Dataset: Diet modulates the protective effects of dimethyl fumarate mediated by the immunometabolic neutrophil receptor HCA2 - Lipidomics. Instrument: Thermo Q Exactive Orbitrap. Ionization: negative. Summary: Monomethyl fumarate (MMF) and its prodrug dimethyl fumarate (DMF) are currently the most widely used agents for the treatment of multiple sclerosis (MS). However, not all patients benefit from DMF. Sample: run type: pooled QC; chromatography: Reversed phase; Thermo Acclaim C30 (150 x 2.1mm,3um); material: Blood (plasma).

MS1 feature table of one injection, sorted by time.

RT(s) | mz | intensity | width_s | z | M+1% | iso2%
905 | 1686.3077 | 3.9e5 | 13 | 1 | 122 | -
905 | 821.6326 | 3.3e5 | 16 | 1 | 56 | 36
905 | 822.5648 | 3.0e5 | 13 | - | - | -
905 | 913.6674 | 2.8e5 | 13 | 1 | 40 | -
905 | 863.6864 | 2.8e5 | 13 | 1 | 50 | -
905 | 1822.2789 | 2.7e5 | 13 | 1 | 121 | 58
905 | 1025.5897 | 2.6e5 | 35 | 1 | 55 | -
905 | 889.6201 | 2.3e5 | 18 | - | - | -
905 | 1890.2748 | 2.1e5 | 16 | 1 | 123 | 53
905 | 1958.2598 | 1.8e5 | 10 | 1 | 89 | -
905 | 944.6676 | 1.7e5 | 13 | - | - | -
905 | 1120.5979 | 1.7e5 | 18 | - | - | -
905 | 981.6544 | 1.6e5 | 16 | 1 | 61 | -
905 | 1052.6107 | 1.6e5 | 37 | - | - | -
905 | 1049.6403 | 1.6e5 | 16 | 1 | 53 | -
905 | 2026.2492 | 1.4e5 | 13 | 1 | 90 | -
905 | 1185.6145 | 1.2e5 | 18 | - | - | -
905 | 1093.5803 | 1.2e5 | 20 | - | - | -
905 | 875.6873 | 1.2e5 | 13 | - | - | -
905 | 1161.5697 | 1.1e5 | 20 | - | - | -
905 | 827.5664 | 4.8e4 | 45 | - | - | -
909 | 916.5678 | 5.6e5 | 13 | 1 | 52 | -
909 | 984.5555 | 3.7e5 | 13 | 1 | 61 | -
909 | 680.6202 | 2.9e5 | 18 | 1 | 49 | -
909 | 1307.5725 | 2.8e5 | 22 | 1 | 57 | -
909 | 929.6309 | 2.7e5 | 26 | - | - | -
909 | 996.6147 | 2.5e5 | 32 | 1 | 52 | -
909 | 977.5907 | 1.8e5 | 20 | 1 | 50 | -
909 | 804.5758 | 1.6e5 | 15 | 1 | 54 | -
909 | 1120.5295 | 1.6e5 | 11 | 1 | 46 | -
909 | 1117.6280 | 1.4e5 | 18 | - | - | -
909 | 1053.5462 | 1.2e5 | 11 | - | - | -
909 | 1045.5771 | 1.2e5 | 15 | - | - | -
909 | 1253.6018 | 1.0e5 | 18 | - | - | -
909 | 1443.5468 | 1.0e5 | 22 | 1 | 66 | -
909 | 1181.5520 | 7.8e4 | 18 | - | - | -
909 | 1297.5426 | 7.4e4 | 16 | - | - | -
909 | 1457.5617 | 6.7e4 | 19 | - | - | -
909 | 1256.5739 | 6.0e4 | 36 | 1 | 78 | -
911 | 707.5958 | 3.9e5 | 10 | 1 | 34 | -
911 | 680.5766 | 3.8e5 | 14 | 1 | 47 | -
911 | 936.6736 | 3.8e5 | 16 | 1 | 63 | 24
911 | 1642.3372 | 3.4e5 | 8 | - | - | -
911 | 883.6927 | 2.9e5 | 20 | 1 | 69 | -
911 | 1778.3094 | 2.4e5 | 8 | - | - | -
911 | 912.6333 | 2.2e5 | 22 | 1 | 49 | 35
911 | 938.6085 | 2.2e5 | 10 | 1 | 48 | -
911 | 1846.2970 | 2.1e5 | 8 | 1 | 33 | -
911 | 972.5699 | 2.0e5 | 10 | 1 | 71 | 62
911 | 908.5963 | 1.9e5 | 10 | - | - | -
911 | 1375.5597 | 1.7e5 | 20 | 1 | 55 | -
911 | 1667.3513 | 1.6e5 | 8 | - | - | -
911 | 896.6799 | 1.6e5 | 18 | 1 | 63 | -
911 | 726.6273 | 1.5e5 | 18 | - | - | -
911 | 1914.2868 | 1.4e5 | 8 | - | - | -
911 | 931.7032 | 1.3e5 | 10 | - | - | -
911 | 976.5835 | 1.3e5 | 10 | - | - | -
911 | 1665.3524 | 1.2e5 | 10 | - | - | -
911 | 855.5938 | 1.2e5 | 22 | - | - | -
911 | 784.6211 | 1.2e5 | 18 | - | - | -
911 | 1113.5653 | 1.1e5 | 18 | - | - | -
911 | 953.5909 | 1.1e5 | 8 | - | - | -
911 | 1981.2619 | 9.3e4 | 10 | 1 | 105 | -
911 | 1230.5615 | 5.8e4 | 16 | - | - | -
911 | 1207.8052 | 5.6e4 | 10 | - | - | -
911 | 1249.5393 | 5.0e4 | 11 | - | - | -
915 | 990.6494 | 8.0e5 | 12 | 1 | 65 | 17
915 | 868.6892 | 4.4e5 | 10 | 1 | 70 | -
915 | 1058.6365 | 2.5e5 | 10 | 1 | 57 | -
915 | 1126.6238 | 1.4e5 | 10 | 1 | 59 | -
915 | 654.6052 | 1.4e5 | 22 | - | - | -
915 | 691.5678 | 1.4e5 | 10 | - | - | -
915 | 937.6165 | 1.3e5 | 10 | - | - | -
915 | 1396.3471 | 1.2e5 | 8 | 1 | 107 | -
915 | 980.6209 | 1.2e5 | 16 | - | - | -
915 | 1004.6630 | 1.2e5 | 12 | 1 | 54 | -
915 | 1511.5337 | 9.0e4 | 21 | 1 | 58 | -
915 | 1395.3497 | 7.8e4 | 8 | - | - | -
915 | 1112.5561 | 7.5e4 | 12 | - | - | -
915 | 1048.6074 | 7.5e4 | 16 | - | - | -
915 | 1389.5748 | 6.6e4 | 19 | - | - | -
915 | 700.6118 | 6.2e4 | 12 | - | - | -
915 | 735.5029 | 4.5e4 | 54 | - | - | -
917 | 1239.8318 | 3.1e5 | 10 | 1 | 62 | 28
917 | 772.5886 | 2.4e5 | 25 | 1 | 49 | -
917 | 1064.6022 | 1.8e5 | 28 | - | - | -
917 | 1132.5883 | 1.2e5 | 25 | - | - | -
917 | 1194.8295 | 1.2e5 | 9 | - | - | -
917 | 1200.5759 | 1.0e5 | 19 | 1 | 60 | -
917 | 1321.5890 | 8.5e4 | 20 | - | - | -
917 | 746.5725 | 6.9e4 | 11 | - | - | -
917 | 1268.5624 | 6.4e4 | 12 | - | - | -
917 | 888.6125 | 5.4e4 | 13 | - | - | -
917 | 768.5561 | 5.2e4 | 15 | - | - | -
917 | 921.6802 | 4.6e4 | 13 | - | - | -
919 | 776.5620 | 2.2e5 | 11 | 1 | 52 | -
919 | 994.7297 | 1.6e5 | 11 | 1 | 74 | -
921 | 1496.9220 | 3.3e5 | 12 | - | - | -
921 | 1498.9283 | 1.4e5 | 12 | - | - | -
921 | 833.6144 | 1.1e5 | 64 | - | - | -
